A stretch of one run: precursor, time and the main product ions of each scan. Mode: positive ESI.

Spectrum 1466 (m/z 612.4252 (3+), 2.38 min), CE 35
173.455 28
173.464 95
175.096 17
177.111 100
199.125 19
221.137 57
243.151 16
265.164 25
283.174 15
309.190 26
313.308 15
353.216 18
357.334 20
595.476 15
723.441 19
753.472 16
828.513 20
920.675 15

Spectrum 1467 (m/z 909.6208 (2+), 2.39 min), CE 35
173.456 9
173.465 15
177.111 28
199.124 8
221.137 14
243.150 6
258.758 5
313.308 10
357.336 6
546.429 5
901.100 7
901.612 9
909.628 100
960.586 7
979.729 6
993.068 5
1180.731 8
1312.805 6

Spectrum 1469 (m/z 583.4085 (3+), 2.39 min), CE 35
147.341 23
147.349 30
147.358 48
147.367 28
147.376 20
173.460 48
177.111 100
199.125 22
256.994 18
384.997 23
385.841 25
432.207 24
522.039 19
540.070 18
1312.815 21
1489.744 21
1527.234 21
1558.484 22

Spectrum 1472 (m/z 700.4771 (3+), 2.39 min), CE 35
173.459 100
177.111 60
199.125 17
221.138 34
229.652 10
243.151 12
256.836 9
265.165 9
309.189 16
313.310 14
341.774 11
357.335 11
368.394 9
395.191 8
564.031 9
683.527 28
726.587 9
953.653 14

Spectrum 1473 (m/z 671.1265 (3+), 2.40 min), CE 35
173.461 100
177.111 61
178.114 20
199.124 21
207.639 11
221.138 31
221.639 21
265.164 12
313.309 14
585.694 13
655.383 18
823.069 13
910.627 13
990.987 11
1032.621 12
1126.078 13
1302.958 12
1793.020 12

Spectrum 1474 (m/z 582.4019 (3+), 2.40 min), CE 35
173.463 100
174.347 10
175.096 15
177.111 24
196.329 10
199.124 13
221.138 15
221.639 11
282.279 27
285.255 11
344.426 11
357.984 12
379.439 12
438.109 11
449.651 12
537.533 43
1069.526 12
1328.054 13

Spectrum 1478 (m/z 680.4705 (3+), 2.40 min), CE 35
173.461 100
177.111 66
221.138 39
265.164 15
265.393 9
309.190 15
341.341 15
385.367 12
441.269 9
495.264 12
663.451 17
675.127 9
720.628 10
767.465 9
797.997 11
897.411 10
992.739 9
1664.323 9

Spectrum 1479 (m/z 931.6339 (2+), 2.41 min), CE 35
156.038 13
173.457 100
173.466 76
177.112 30
193.327 14
206.889 16
229.519 17
254.591 17
266.901 17
274.602 16
290.420 16
396.026 19
399.092 16
403.703 16
900.548 20
933.135 46

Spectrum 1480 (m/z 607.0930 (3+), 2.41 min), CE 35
173.457 100
173.467 39
177.111 20
204.482 8
221.138 15
255.121 7
266.055 7
283.174 11
424.115 9
591.355 27
679.413 10
728.756 10
729.868 8
941.511 11
986.602 9

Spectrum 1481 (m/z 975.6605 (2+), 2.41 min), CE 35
162.695 12
173.462 37
218.396 12
335.480 14
559.569 15
705.601 15
977.164 100
977.658 21
978.142 17
1098.105 17
1362.374 16
1373.816 15
1567.422 16

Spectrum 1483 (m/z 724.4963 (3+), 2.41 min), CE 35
173.461 100
177.111 75
199.125 27
221.138 55
229.651 19
243.150 13
265.163 15
309.190 14
341.341 27
353.216 14
355.792 15
385.367 20
397.243 16
724.501 18
946.144 11
967.659 19
968.165 15
1124.824 16

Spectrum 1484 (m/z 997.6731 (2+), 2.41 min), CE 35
173.459 90
177.111 44
199.124 12
221.138 26
251.664 8
265.163 10
309.188 10
313.309 19
353.216 12
357.336 12
989.659 16
990.158 10
997.679 100
1268.767 9
1401.848 9
1449.997 9
1626.093 9
1670.122 11

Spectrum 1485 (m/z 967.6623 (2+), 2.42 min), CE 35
173.455 43
173.465 100
177.111 25
194.779 9
199.867 9
200.379 9
221.137 16
252.613 10
268.104 9
341.340 15
427.273 10
565.369 9
967.660 90
1143.636 13
1215.698 11
1549.083 10

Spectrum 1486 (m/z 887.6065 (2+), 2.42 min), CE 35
147.339 34
147.347 43
147.356 80
147.365 60
147.374 30
147.382 36
151.639 28
153.703 27
173.458 40
177.111 39
187.844 26
190.360 26
192.278 26
383.445 35
566.445 34
887.603 100
1069.385 35
1394.353 40

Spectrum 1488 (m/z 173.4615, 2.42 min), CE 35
102.003 52
107.080 44
112.919 55
128.070 100
140.877 52
164.805 52

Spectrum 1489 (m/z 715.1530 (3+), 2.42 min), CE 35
172.401 12
173.457 100
173.468 35
175.095 11
177.111 62
199.125 16
221.138 54
243.150 12
302.029 11
309.189 15
313.310 13
388.854 14
448.293 11
709.810 16
710.141 13
953.660 13
987.362 13
1250.252 13

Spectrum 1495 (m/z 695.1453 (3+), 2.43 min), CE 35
165.037 9
173.455 26
173.464 100
177.111 43
213.945 9
221.138 28
243.150 13
282.505 10
314.865 15
341.342 10
353.217 18
355.791 11
663.901 10
808.122 10

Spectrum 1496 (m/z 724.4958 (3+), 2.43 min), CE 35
173.464 100
177.104 14
177.111 81
199.125 24
221.138 62
229.650 30
265.163 22
340.216 13
341.342 19
355.790 15
440.585 13
557.208 13
717.000 27
726.015 15
828.504 18
946.153 14
1465.323 15
1915.883 16

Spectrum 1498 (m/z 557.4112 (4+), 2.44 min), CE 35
173.458 39
177.111 100
197.319 20
199.124 21
221.137 55
232.992 22
274.121 27
275.231 27
287.455 24
487.607 23
559.516 85
647.912 34
679.783 24
828.196 25
915.282 27

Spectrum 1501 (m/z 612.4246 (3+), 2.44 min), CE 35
152.784 10
173.454 21
173.463 100
177.111 39
187.802 10
195.093 11
221.137 14
229.149 11
229.650 13
249.611 12
251.663 16
280.934 10
323.997 10
428.328 11
595.348 14
595.476 33
967.020 15
1313.439 14

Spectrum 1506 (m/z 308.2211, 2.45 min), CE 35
173.977 15
178.126 15
192.814 18
290.211 56
308.221 100

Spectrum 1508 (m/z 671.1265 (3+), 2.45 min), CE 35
173.455 35
173.464 100
177.111 56
221.138 28
229.651 14
243.150 13
257.032 13
265.164 19
283.174 13
309.189 16
353.216 15
477.311 12
498.014 15
547.875 13
988.750 13
1493.819 14
1664.947 14
1917.485 14

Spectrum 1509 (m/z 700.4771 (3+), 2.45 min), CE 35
161.117 15
173.461 23
177.111 100
199.125 34
221.137 53
243.150 28
251.664 16
265.164 25
309.190 18
313.308 24
341.777 18
353.215 14
397.242 21
683.529 26
700.484 18
842.024 15
863.530 16
885.551 16

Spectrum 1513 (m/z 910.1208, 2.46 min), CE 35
103.090 41
108.066 49
109.008 41
116.958 49
120.847 46
133.085 97
134.138 60
177.111 100
200.016 69
242.212 61
306.123 62
371.173 66
471.307 72
522.913 81
528.481 69
529.743 66

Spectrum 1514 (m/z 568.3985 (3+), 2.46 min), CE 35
147.324 22
147.343 28
147.350 31
147.359 40
147.367 36
147.377 22
173.459 46
175.912 23
177.112 60
200.548 23
212.641 24
221.137 62
222.868 20
243.150 24
246.193 22
251.076 25
551.451 100
919.858 32

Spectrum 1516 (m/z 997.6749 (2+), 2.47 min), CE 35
173.454 16
173.463 100
177.111 11
265.568 9
353.221 8
357.335 11
435.207 10
444.161 10
464.764 11
478.562 9
636.186 10
896.758 9
904.049 9
988.938 10
997.685 60
1612.594 12
1755.049 11
1926.003 10

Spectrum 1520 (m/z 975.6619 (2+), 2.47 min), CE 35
157.955 46
164.835 43
173.281 44
173.457 56
173.465 100
177.111 77
189.841 41
243.396 42
259.091 53
356.833 47
427.378 53
486.421 65
522.770 57
526.705 49
1019.175 52
1524.433 74
1590.620 55
1915.830 62

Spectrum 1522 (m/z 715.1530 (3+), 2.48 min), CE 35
173.456 53
173.465 56
175.096 17
177.104 13
177.111 100
199.125 31
207.638 22
221.137 45
229.650 14
251.664 19
283.175 14
309.189 13
313.309 32
341.777 18
357.337 14
397.244 13
715.148 13
932.132 13

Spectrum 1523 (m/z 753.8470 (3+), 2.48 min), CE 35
173.455 28
173.464 100
175.096 14
177.111 56
199.125 16
221.137 33
229.651 24
243.150 20
251.664 10
275.039 11
385.367 15
753.848 21
885.546 13
917.553 13
1213.539 11
1414.130 14
1427.934 10
1718.763 12

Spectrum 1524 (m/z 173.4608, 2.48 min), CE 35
80.913 85
89.095 87
113.963 79
128.070 100
145.175 76

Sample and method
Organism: Homo sapiens
Mass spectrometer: Obitrap ID-X Tribrid
Method: HILIC, positive ESI, metabolomics
Time: 790 days post-mortem
Material: tibial bone
Clinical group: deceased body donor
Decomposition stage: Skeletonised
Dataset: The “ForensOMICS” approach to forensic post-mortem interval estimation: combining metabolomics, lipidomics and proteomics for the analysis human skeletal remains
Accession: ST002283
